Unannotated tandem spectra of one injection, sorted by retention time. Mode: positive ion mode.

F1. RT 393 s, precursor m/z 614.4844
strong (>30%): 109.105 117.094 133.086 134.088 158.971 210.017 219.174 240.172 269.039 284.733 309.200 311.054 311.298 333.981 349.957 361.743 368.347 369.357 371.230 392.070 411.857 412.997 500.832 508.801 527.722 612.271 612.355 612.454

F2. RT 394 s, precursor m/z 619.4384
strong (>30%): 619.435
medium (5-30%): 57.029 121.064 156.071 173.851 212.975 227.082 256.875 302.908 315.839 332.237 343.697 354.826 366.307 394.126 399.124 437.240 439.035 439.102 450.908 480.132 491.208 513.823 515.693 540.801 557.968 592.405 617.458

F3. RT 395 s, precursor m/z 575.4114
strong (>30%): 575.413
weak (<5%): 106.867 133.055 149.135 212.966 218.044 241.148 252.944 267.718 270.101 296.866 303.015 308.158 309.200 315.235 320.861 323.211 334.126 351.403 369.254 393.205 404.166 466.785 471.445 540.352 563.747 571.862 572.666

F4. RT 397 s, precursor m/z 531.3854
strong (>30%): 531.385
weak (<5%): 123.012 143.015 170.103 174.195 240.916 250.166 296.238 301.120 307.166 314.843 330.939 335.864 349.164 359.746 360.388 364.135 387.981 405.784 419.934 429.776 431.730 441.884 448.026 458.288 493.938 524.366 529.625

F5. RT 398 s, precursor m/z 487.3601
strong (>30%): 487.361
weak (<5%): 118.975 130.055 139.108 142.084 149.108 200.879 209.072 250.928 251.067 256.846 272.169 275.172 285.149 300.785 305.157 326.166 331.675 335.732 356.300 375.453 395.229 398.770 405.423 423.167 436.121 476.111 479.313

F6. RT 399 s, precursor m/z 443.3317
strong (>30%): 443.333
medium (5-30%): 195.141 260.865 408.857
weak (<5%): 100.079 127.074 129.989 135.116 155.147 157.082 186.090 207.951 212.261 220.928 233.260 236.124 247.172 255.830 261.134 267.194 271.132 298.917 312.762 325.153 333.275 343.320 348.863 398.929

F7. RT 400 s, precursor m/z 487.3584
strong (>30%): 141.011 179.918 187.098 194.116 199.117 222.104 225.221 238.070 260.126 268.155 280.887 287.109 287.193 306.908 312.157 325.110 332.121 343.191 353.878 365.686 374.370 395.165 428.226 431.131 484.324 484.385 485.113 485.380

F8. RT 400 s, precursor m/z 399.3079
strong (>30%): 224.153 399.309
medium (5-30%): 131.001 134.053 147.168 171.096 175.013 208.916 236.145 244.171 250.872 251.045 275.885 283.260 284.259 284.303 301.140 313.150 325.153 328.222 331.175 338.294 338.894 340.369 353.919 357.214 396.407 397.245

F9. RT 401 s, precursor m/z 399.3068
strong (>30%): 399.305
medium (5-30%): 66.952 102.862 207.231 233.224 235.070 241.111 249.839 256.170 257.111 266.983 273.823 282.975 283.263 301.234 302.285 326.174 340.351 359.192 371.169 384.282 393.312 394.889 397.380
weak (<5%): 168.028 344.797 357.128 395.169

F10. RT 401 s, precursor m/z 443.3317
strong (>30%): 443.331
medium (5-30%): 121.099 133.085 137.129 156.100 174.143 201.097 255.057 275.142 279.185 282.136 282.922 283.052 295.020 331.044 344.169 363.877 364.754 368.222 374.085 381.275 384.746 386.435 387.221 398.695 403.186 403.658 441.278

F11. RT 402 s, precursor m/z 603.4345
strong (>30%): 121.104 182.921 213.108 220.931 241.853 247.062 296.849 297.926 299.123 302.108 309.200 314.821 320.929 350.296 356.887 429.075 489.881 517.353 519.229 524.157 527.274 537.409 546.188 563.421 567.501 583.256 601.450 603.433

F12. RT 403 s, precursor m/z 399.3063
strong (>30%): 399.306
medium (5-30%): 91.006 121.097 123.054 128.144 134.944 149.867 164.152 171.923 175.000 190.017 196.154 213.990 252.147 265.174 270.045 271.844 274.007 285.196 301.144 322.160 340.358 346.295 368.287 381.291 397.682
weak (<5%): 299.678

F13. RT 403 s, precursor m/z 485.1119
strong (>30%): 119.062 150.023 189.151 203.140 210.993 227.082 229.072 236.926 262.946 267.119 269.107 285.146 292.962 301.054 324.181 333.675 341.773 342.178 348.889 382.364 383.291 425.409 431.192 437.123 459.716 466.333 466.445 483.347

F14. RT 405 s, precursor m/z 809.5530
strong (>30%): 809.553
medium (5-30%): 130.024 181.090 228.208 286.084 307.135 328.146 343.848 365.218 381.819 402.088 407.735 467.301 473.175 487.012 503.337 538.401 539.380 548.115 551.770 553.412 562.722 609.771 691.804 739.884 756.292 771.198 804.160

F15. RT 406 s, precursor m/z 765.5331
strong (>30%): 765.528
medium (5-30%): 137.127 162.019 173.891 184.891 201.077 215.954 220.943 226.950 283.129 296.146 298.143 313.179 334.144 371.053 423.400 451.420 482.796 494.362 521.389 538.419 551.891 559.530 570.311 603.584 609.359 613.217 696.014

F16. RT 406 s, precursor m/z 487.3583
strong (>30%): 177.070 184.929 194.932 203.148 212.148 299.926 323.984 359.822 424.273 479.221 485.143 485.476 487.357
medium (5-30%): 95.083 172.994 190.932 202.108 229.135 250.188 259.081 306.856 333.159 361.246 364.142 382.979 392.223 405.339 485.377

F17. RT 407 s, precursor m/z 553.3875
strong (>30%): 313.178
medium (5-30%): 111.036 128.828 211.065 215.080 223.096 235.100 240.064 283.120 298.315 299.833 301.130 301.154 311.198 312.166 315.166 337.200 354.188 371.940 402.016 413.304 434.945 454.915 469.261 473.933 486.113 550.620 553.391

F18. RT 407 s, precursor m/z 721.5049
strong (>30%): 721.507
medium (5-30%): 87.103 226.882 227.064 228.209 311.163 374.747 383.221 396.088 418.390 420.281 442.256 454.300 576.765 600.874 666.395
weak (<5%): 47.910 433.278 455.408 479.195 483.501 487.039 488.807 489.304 525.278 660.152 685.422 695.521

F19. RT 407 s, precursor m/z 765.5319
strong (>30%): 765.526
medium (5-30%): 51.035 128.952 131.070 182.986 185.051 203.052 204.962 232.098 239.140 250.179 309.200 319.767 341.170 369.219 394.303 398.484 405.203 507.943 511.849 513.088 513.255 537.390 559.050 678.934 702.467 703.190 763.496

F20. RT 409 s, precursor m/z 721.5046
strong (>30%): 721.509
medium (5-30%): 105.072 155.035 184.883 198.194 226.896 243.108 285.176 318.970 364.914 374.300 375.298 397.051 413.260 435.319 445.246 495.917 542.686 551.256 571.248 575.318 601.425 645.101 661.902
weak (<5%): 159.061 177.980 468.304 547.133

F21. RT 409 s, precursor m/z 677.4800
strong (>30%): 677.479
medium (5-30%): 135.088 147.062 151.960 245.756 475.208
weak (<5%): 135.009 175.134 231.007 256.256 270.919 290.162 307.131 357.173 374.293 387.288 395.347 421.825 445.263 457.781 463.218 471.108 532.566 551.335 581.459 585.026 647.226 668.112

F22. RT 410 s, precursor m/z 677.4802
strong (>30%): 677.479
medium (5-30%): 385.801
weak (<5%): 149.062 177.105 183.088 215.063 220.174 224.102 319.020 319.066 346.785 373.319 385.703 461.776 477.854 481.250 509.335 512.263 524.284 526.570 541.694 553.390 554.358 602.236 607.277 629.854 645.819 675.505

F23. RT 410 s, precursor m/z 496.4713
strong (>30%): 339.329 396.381
medium (5-30%): 102.088 137.099 156.950 161.131 165.069 168.875 177.166 189.094 201.159 202.890 215.182 230.197 247.125 290.169 290.976 307.083 340.320 354.020 356.349 367.260 368.336 380.161 397.387 433.237 451.297 496.473

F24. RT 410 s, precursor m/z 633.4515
strong (>30%): 633.457
medium (5-30%): 483.369 529.781
weak (<5%): 71.998 127.034 147.117 185.029 214.156 265.058 301.209 315.984 367.153 368.962 376.344 406.791 409.191 437.221 469.222 470.068 474.306 512.962 544.974 563.416 585.372 595.490 595.558 600.684 627.728

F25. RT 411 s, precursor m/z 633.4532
strong (>30%): 633.453
weak (<5%): 102.068 111.082 133.080 144.921 147.078 174.051 179.105 181.041 214.013 215.121 235.231 256.913 287.193 301.085 304.187 331.214 368.199 407.663 437.235 442.884 461.511 509.182 537.401 543.595 553.384 567.809 578.664

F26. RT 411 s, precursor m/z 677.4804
strong (>30%): 677.488
medium (5-30%): 96.954 144.933 158.958 159.111 163.116 186.943 193.058 221.144 277.219 292.043 294.224 339.895 350.203 374.801 393.193 399.168 420.950 439.206 455.187 493.296 495.248 510.341 534.312 584.458 602.451 622.667 669.430

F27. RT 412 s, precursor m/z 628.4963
strong (>30%): 133.093 201.114 206.158 221.920 227.118 277.150 290.969 295.037 311.156 312.294 321.246 329.250 333.061 339.136 354.248 365.245 404.346 416.275 441.951 460.758 468.744 477.850 504.772 515.304 547.086 612.798 626.391 626.916

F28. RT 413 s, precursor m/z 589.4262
strong (>30%): 589.427
weak (<5%): 107.966 133.099 177.100 184.881 188.856 211.117 213.777 231.952 233.105 259.109 301.126 309.200 347.181 356.657 379.765 385.176 387.257 388.252 431.378 435.269 445.695 549.117 573.875 582.131 585.459 587.534 587.696

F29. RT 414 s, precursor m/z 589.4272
strong (>30%): 589.425
weak (<5%): 117.094 158.094 184.886 199.056 204.114 248.115 251.174 306.041 309.333 340.182 368.845 385.172 393.209 404.686 414.928 443.035 473.561 484.377 494.929 497.079 528.673 534.197 543.252 551.742 563.525 564.423 587.417

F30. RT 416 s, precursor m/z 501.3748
strong (>30%): 501.374
medium (5-30%): 223.150 249.025 309.221 365.253 471.692
weak (<5%): 65.011 187.976 203.182 222.897 260.939 263.731 272.172 291.955 299.847 303.147 304.136 337.273 365.302 396.381 403.318 448.667 457.347 459.094 466.394 468.369 477.180 481.887

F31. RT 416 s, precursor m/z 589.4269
strong (>30%): 123.116 125.143 129.990 169.064 219.068 235.170 248.127 256.263 265.119 278.251 286.256 286.310 296.352 301.130 306.114 324.210 326.123 414.325 417.259 474.285 490.256 539.561 543.229 545.393 548.153 551.406 567.382 586.394

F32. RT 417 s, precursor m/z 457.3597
strong (>30%): 64.005 70.915 93.071 95.085 107.087 111.072 119.084 122.100 123.116 135.115 138.939 143.082 144.108 149.132 153.096 161.134 163.144 173.128 186.095 191.181 203.178 207.165 215.174 217.190 231.208 315.272 324.273 411.357

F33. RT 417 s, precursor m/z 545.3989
strong (>30%): 247.175 261.148 545.397
medium (5-30%): 166.160 196.107 203.171 207.214 214.132 219.115 231.035 231.952 249.081 249.163 251.200 274.087 279.115 301.130 301.213 345.122 372.186 385.946 396.992 405.804 490.577 501.310 501.327 502.360 515.146

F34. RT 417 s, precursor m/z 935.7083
strong (>30%): 479.345 480.350
medium (5-30%): 50.982 353.077 363.065 433.170 441.265 476.311 477.278 481.352 484.986 497.356 500.368
weak (<5%): 173.039 191.838 313.181 326.835 408.342 438.218 468.343 479.130 479.221 481.809 485.841 486.240 498.340 778.407 817.456

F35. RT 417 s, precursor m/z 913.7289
strong (>30%): 191.178 203.179 249.182 411.362 412.360 439.350
medium (5-30%): 121.099 147.120 154.109 161.132 178.169 179.132 180.186 189.163 195.141 205.193 205.829 208.172 217.193 219.186 221.194 231.217 235.176 263.204 303.230 334.188 413.368 440.357

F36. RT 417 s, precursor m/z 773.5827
strong (>30%): 219.172 773.580
medium (5-30%): 66.967 72.039 132.984 145.900 159.061 163.112 177.129 203.147 220.181 249.127 251.127 283.247 291.173 302.181 315.228 316.105 341.155 453.270 501.339 509.371 511.358 537.413 599.026 614.317 622.940 716.346

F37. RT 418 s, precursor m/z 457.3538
strong (>30%): 457.347
medium (5-30%): 95.081 107.083 111.086 121.097 133.097 147.115 161.135 164.144 177.131 177.158 178.157 185.124 187.144 189.163 203.175 204.179 205.190 233.191 236.179 240.953 314.225 331.243 399.362 446.515 455.374
weak (<5%): 163.144 215.167

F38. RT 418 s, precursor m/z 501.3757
strong (>30%): 501.372
medium (5-30%): 119.080 132.088 204.908 244.139 251.121 275.155 297.116 300.091 314.144 327.235 345.163 347.151 357.805 369.242 371.943 379.148 379.257 425.270 435.331 459.350 461.365 472.894 476.315 482.346 485.477 499.395 499.434

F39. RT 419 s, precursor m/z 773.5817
strong (>30%): 101.059 219.174 263.130 303.171 305.195 456.292 497.350 773.587
medium (5-30%): 129.072 148.079 163.111 184.883 189.165 196.210 204.148 220.171 230.067 231.955 290.162 291.177 309.273 347.122 378.331 413.263 453.278 553.365 601.353 750.539

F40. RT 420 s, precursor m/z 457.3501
strong (>30%): 457.347
medium (5-30%): 51.030 106.852 109.101 119.080 127.112 133.099 133.929 135.116 147.112 150.128 161.131 163.152 178.126 179.145 183.007 189.157 203.180 234.100 243.947 255.200 261.212 281.184 297.260 359.192 417.413 425.266 455.366

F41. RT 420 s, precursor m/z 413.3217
strong (>30%): 413.324
medium (5-30%): 107.083 141.927 147.115 197.014 199.114 201.162 217.143 246.815 252.122 265.213 277.746 295.195 301.137 320.248 340.303 352.382 353.062 394.331 408.805 411.340 411.671
weak (<5%): 177.161 195.132 345.411 371.234

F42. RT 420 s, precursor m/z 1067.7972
strong (>30%): 313.178 314.181 537.401 538.382 553.384 555.398
medium (5-30%): 188.088 245.095 248.180 299.151 301.133 315.161 315.192 339.239 397.210 420.816 446.683 465.741 536.777 538.425 539.416 553.269 553.314 554.391 647.186 681.424 698.064 937.894

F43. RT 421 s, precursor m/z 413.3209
strong (>30%): 413.324
medium (5-30%): 105.068 107.083 125.132 145.046 159.204 167.981 173.975 175.008 182.023 183.066 184.113 198.068 213.074 222.983 224.988 244.877 256.138 259.193 321.324 340.174 340.997 369.021 396.413 397.408 398.389 400.063 410.239

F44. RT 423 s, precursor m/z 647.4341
strong (>30%): 120.107 209.043 591.386 637.244 647.429
medium (5-30%): 118.083 119.084 135.111 161.096 170.005 176.901 200.956 224.087 249.084 263.243 272.152 274.096 286.148 308.997 365.127 369.189 371.226 375.900 437.710 587.363 603.410 640.932 645.470

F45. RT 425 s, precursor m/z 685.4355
strong (>30%): 683.433 685.443
medium (5-30%): 181.959 202.987 219.177 245.145 252.874 280.900 281.130 325.861 350.293 357.154 358.728 367.245 386.208 392.977 398.226 413.260 474.913 496.307 547.408 553.389 591.156 597.313 614.519 623.055 641.916 683.680

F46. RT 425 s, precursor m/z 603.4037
strong (>30%): 603.407
medium (5-30%): 131.063 156.096 165.937 187.134 219.177 283.096 321.857 340.200 341.203 350.229 357.790 372.220 440.922 449.258 483.417 486.227 499.345 527.379 533.503 537.391 538.385 565.308 591.776 594.447 599.387 601.021 601.411

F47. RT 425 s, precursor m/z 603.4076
strong (>30%): 537.394 603.402
medium (5-30%): 95.976 111.946 121.850 145.096 166.073 179.108 229.075 231.247 303.161 366.337 371.238 395.356 401.306 402.164 410.126 440.450 452.296 477.250 506.509 528.275 562.364 564.433 565.393 600.382 601.360 601.441

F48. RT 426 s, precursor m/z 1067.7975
strong (>30%): 312.161 313.179 537.394 538.401 553.261 553.390 554.390
medium (5-30%): 164.920 263.208 314.171 329.240 330.389 375.939 382.318 406.763 432.036 432.454 526.210 529.795 539.401 542.112 543.791 549.216 554.240 554.818 714.552 845.429 870.626

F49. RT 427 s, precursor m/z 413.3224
strong (>30%): 413.319
medium (5-30%): 123.110 129.990 136.082 149.125 156.083 172.108 192.122 203.069 211.195 216.097 241.129 262.117 269.235 293.058 309.329 312.076 319.099 324.325 337.218 342.981 355.201 358.208 366.235 371.226 391.258 404.662 410.376

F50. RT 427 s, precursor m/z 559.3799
strong (>30%): 559.374
medium (5-30%): 139.070 184.894 185.105 225.009 260.894 271.814 286.078 297.219 301.178 318.356 321.139 381.820 390.223 407.832 416.174 483.816 486.354 499.323 517.154 517.344 524.344 531.386 533.784 538.526 539.529 551.321 557.512

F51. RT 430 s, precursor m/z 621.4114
strong (>30%): 188.987 240.956 242.957 342.163 360.819 409.142 537.377 578.331 579.338 621.410
medium (5-30%): 118.061 147.139 156.075 163.151 168.940 170.930 186.948 236.953 259.071 283.059 312.291 313.816 405.183 472.284 487.206 577.322 619.409 619.705

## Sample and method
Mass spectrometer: maXis
Sample: dose: 10 µM; run type: standard; extract: methanol
Project: NIH Pharmacologically Active Library
